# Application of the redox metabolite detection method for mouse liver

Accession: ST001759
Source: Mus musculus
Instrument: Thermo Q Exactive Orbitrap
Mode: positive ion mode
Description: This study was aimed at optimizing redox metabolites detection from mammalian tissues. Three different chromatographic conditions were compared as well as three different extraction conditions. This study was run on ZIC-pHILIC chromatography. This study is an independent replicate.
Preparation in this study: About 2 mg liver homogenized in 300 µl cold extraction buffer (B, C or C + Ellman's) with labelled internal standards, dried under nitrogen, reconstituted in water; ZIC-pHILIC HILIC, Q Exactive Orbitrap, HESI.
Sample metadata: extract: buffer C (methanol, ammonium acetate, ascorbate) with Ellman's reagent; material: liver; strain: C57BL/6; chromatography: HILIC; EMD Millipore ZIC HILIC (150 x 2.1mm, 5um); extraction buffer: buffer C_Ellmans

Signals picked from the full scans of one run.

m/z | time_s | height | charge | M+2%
332.170 | 427 | 1.1e5 | - | -
118.083 | 427 | 1.1e5 | - | -
305.120 | 427 | 5.4e4 | - | -
159.138 | 427 | 5.3e4 | - | -
237.052 | 427 | 5.0e4 | - | -
810.599 | 427 | 5.0e4 | - | -
186.953 | 427 | 4.7e4 | - | -
291.253 | 427 | 4.0e4 | - | -
143.040 | 427 | 3.6e4 | - | -
208.191 | 427 | 3.5e4 | - | -
214.253 | 427 | 3.4e4 | - | -
221.074 | 427 | 3.4e4 | - | -
356.219 | 427 | 3.0e4 | - | -
246.095 | 427 | 2.7e4 | - | -
227.114 | 428 | 1.3e5 | - | -
182.190 | 428 | 1.2e5 | - | -
276.144 | 428 | 8.4e4 | - | -
588.447 | 428 | 8.3e4 | - | -
322.055 | 428 | 7.6e4 | - | -
252.123 | 428 | 4.3e4 | - | -
400.306 | 428 | 4.1e4 | - | -
168.066 | 428 | 3.8e4 | - | -
231.159 | 428 | 3.3e4 | - | -
256.097 | 428 | 3.0e4 | - | -
306.081 | 430 | 2.5e5 | - | -
288.203 | 430 | 1.3e5 | - | -
217.155 | 430 | 5.3e4 | - | -
263.076 | 430 | 3.8e4 | - | -
164.074 | 430 | 3.6e4 | - | -
147.047 | 430 | 3.6e4 | - | -
332.999 | 430 | 3.1e4 | - | -
118.091 | 431 | 5.8e4 | - | -
127.087 | 431 | 5.6e4 | - | -
168.077 | 431 | 3.2e4 | - | -
308.279 | 431 | 2.9e4 | - | -
257.124 | 433 | 2.5e5 | - | -
277.199 | 433 | 1.3e5 | - | -
439.101 | 433 | 1.1e5 | - | -
830.129 | 433 | 7.3e4 | - | -
310.176 | 433 | 6.6e4 | - | -
244.094 | 433 | 5.0e4 | - | -
253.180 | 433 | 4.4e4 | - | -
149.082 | 433 | 3.7e4 | - | -
158.100 | 433 | 3.1e4 | - | -
808.146 | 434 | 2.3e5 | 1 | -
230.027 | 434 | 1.7e5 | - | -
457.112 | 434 | 1.4e5 | - | -
260.197 | 434 | 7.6e4 | - | -
116.065 | 434 | 6.4e4 | - | -
87.351 | 434 | 3.9e4 | - | -
207.057 | 436 | 1.4e5 | - | -
348.070 | 436 | 1.2e5 | - | -
476.395 | 436 | 1.2e5 | - | -
824.148 | 436 | 8.5e4 | - | -
260.186 | 436 | 3.7e4 | - | -
226.159 | 436 | 3.4e4 | - | -
408.368 | 436 | 3.3e4 | - | -
393.287 | 436 | 3.1e4 | - | -
496.340 | 437 | 1.2e5 | - | -
218.139 | 437 | 1.1e5 | - | -
220.118 | 437 | 7.9e4 | - | -
520.339 | 437 | 4.5e4 | - | -
262.165 | 437 | 4.4e4 | - | -
169.002 | 437 | 3.3e4 | - | -
179.092 | 437 | 2.9e4 | - | -
190.035 | 439 | 1.6e5 | - | -
116.066 | 439 | 1.2e5 | - | -
122.071 | 439 | 6.6e4 | - | -
147.076 | 439 | 6.3e4 | - | -
219.098 | 439 | 4.8e4 | - | -
150.998 | 439 | 4.4e4 | - | -
139.098 | 439 | 3.9e4 | - | -
222.068 | 439 | 3.9e4 | - | -
227.084 | 439 | 3.8e4 | - | -
332.005 | 439 | 3.7e4 | - | -
87.092 | 439 | 3.6e4 | - | -
183.102 | 439 | 3.5e4 | - | -
476.322 | 439 | 3.5e4 | - | -
312.362 | 439 | 3.4e4 | - | -
115.075 | 439 | 3.2e4 | - | -
242.125 | 440 | 2.3e5 | - | -
885.134 | 440 | 1.1e5 | 1 | -
208.045 | 440 | 1.1e5 | - | -
253.103 | 440 | 6.5e4 | - | -
144.029 | 440 | 5.2e4 | - | -
190.050 | 440 | 4.8e4 | - | -
200.027 | 440 | 4.4e4 | - | -
192.123 | 442 | 1.4e5 | - | -
206.103 | 442 | 5.9e4 | - | -
191.111 | 442 | 3.0e4 | - | -
731.240 | 443 | 8.4e4 | - | -
137.082 | 443 | 6.4e4 | - | -
194.175 | 443 | 5.2e4 | - | -
628.550 | 443 | 3.3e4 | - | -
556.082 | 445 | 2.9e5 | 1 | -
241.117 | 445 | 1.9e5 | - | -
262.091 | 445 | 1.3e5 | - | -
276.126 | 445 | 1.2e5 | - | -
160.035 | 445 | 8.5e4 | - | -
90.091 | 445 | 8.1e4 | - | -
264.107 | 445 | 6.7e4 | - | -
116.037 | 445 | 6.3e4 | - | -
307.079 | 445 | 4.5e4 | - | -
270.217 | 445 | 4.0e4 | - | -
178.036 | 445 | 3.6e4 | - | -
632.073 | 445 | 3.2e4 | - | -
225.072 | 446 | 1.9e5 | - | -
166.058 | 446 | 1.6e5 | - | -
155.043 | 446 | 1.4e5 | - | -
90.055 | 446 | 1.3e5 | - | -
159.065 | 446 | 1.0e5 | - | -
183.078 | 446 | 9.2e4 | - | -
610.092 | 446 | 8.7e4 | - | -
75.076 | 446 | 5.2e4 | - | -
556.442 | 446 | 4.9e4 | - | -
153.066 | 446 | 4.9e4 | - | -
156.150 | 446 | 4.2e4 | - | -
126.091 | 446 | 3.7e4 | - | -
400.146 | 448 | 1.8e5 | - | -
116.067 | 448 | 1.6e5 | - | -
199.169 | 448 | 1.0e5 | - | -
314.181 | 448 | 1.0e5 | - | -
116.076 | 448 | 8.9e4 | - | -
116.104 | 448 | 7.2e4 | - | -
121.081 | 448 | 6.1e4 | - | -
578.064 | 448 | 5.9e4 | - | -
250.051 | 448 | 5.7e4 | - | -
219.019 | 448 | 4.7e4 | - | -
174.998 | 448 | 4.4e4 | - | -
116.078 | 448 | 4.2e4 | - | -
220.182 | 448 | 3.9e4 | - | -
232.170 | 448 | 3.5e4 | - | -
226.045 | 449 | 2.1e5 | - | -
323.038 | 449 | 1.9e5 | - | -
115.123 | 449 | 1.3e5 | - | -
117.068 | 449 | 1.2e5 | - | -
174.085 | 449 | 1.0e5 | - | -
329.046 | 449 | 9.2e4 | - | -
261.144 | 449 | 5.7e4 | - | -
117.139 | 449 | 5.5e4 | - | -
466.157 | 449 | 5.0e4 | - | -
203.139 | 449 | 4.7e4 | - | -
206.140 | 449 | 3.8e4 | - | -
235.154 | 449 | 3.7e4 | - | -
276.181 | 449 | 3.2e4 | - | -
192.113 | 449 | 3.1e4 | - | -
330.140 | 451 | 2.7e5 | - | -
232.154 | 451 | 2.4e5 | - | -
138.055 | 451 | 1.4e5 | - | -
126.103 | 451 | 1.3e5 | - | -
166.086 | 451 | 1.1e5 | - | -
241.154 | 451 | 1.1e5 | - | -
145.100 | 451 | 9.6e4 | - | -
456.113 | 451 | 7.6e4 | - | -
138.103 | 451 | 7.5e4 | - | -
241.099 | 451 | 7.0e4 | - | -
140.118 | 451 | 6.8e4 | - | -
125.015 | 451 | 5.9e4 | - | -
327.078 | 451 | 5.7e4 | - | -
118.065 | 451 | 5.5e4 | - | -
121.065 | 451 | 5.4e4 | - | -
168.113 | 451 | 5.4e4 | - | -
273.108 | 451 | 5.1e4 | - | -
207.124 | 451 | 4.8e4 | - | -
182.073 | 451 | 4.7e4 | - | -
141.102 | 451 | 4.5e4 | - | -
193.108 | 451 | 4.3e4 | - | -
182.165 | 451 | 4.0e4 | - | -
194.129 | 451 | 3.9e4 | - | -
236.113 | 451 | 3.8e4 | - | -
127.076 | 451 | 3.5e4 | - | -
280.162 | 451 | 3.5e4 | - | -
137.060 | 451 | 3.4e4 | - | -
184.108 | 451 | 3.0e4 | - | -
211.105 | 452 | 1.1e5 | - | -
74.098 | 452 | 1.0e5 | - | -
152.071 | 452 | 9.7e4 | - | -
248.027 | 452 | 5.3e4 | - | -
201.087 | 452 | 5.2e4 | - | -
166.134 | 452 | 4.3e4 | - | -
408.368 | 452 | 3.2e4 | - | -
210.089 | 454 | 2.6e5 | - | -
139.018 | 454 | 1.5e5 | - | -
440.139 | 454 | 1.4e5 | - | -
175.058 | 454 | 1.2e5 | - | -
488.301 | 454 | 5.1e4 | - | -
244.079 | 454 | 3.5e4 | - | -
236.014 | 455 | 1.7e5 | - | -
152.082 | 455 | 4.9e4 | - | -
128.082 | 455 | 4.5e4 | - | -
261.121 | 455 | 4.5e4 | - | -
182.129 | 455 | 3.8e4 | - | -
252.159 | 455 | 2.9e4 | - | -
267.137 | 457 | 4.3e4 | - | -
157.134 | 457 | 3.8e4 | - | -
546.463 | 457 | 3.0e4 | - | -
269.150 | 458 | 6.2e4 | - | -
174.992 | 458 | 5.7e4 | - | -
230.102 | 458 | 3.8e4 | - | -
225.196 | 458 | 3.6e4 | - | -
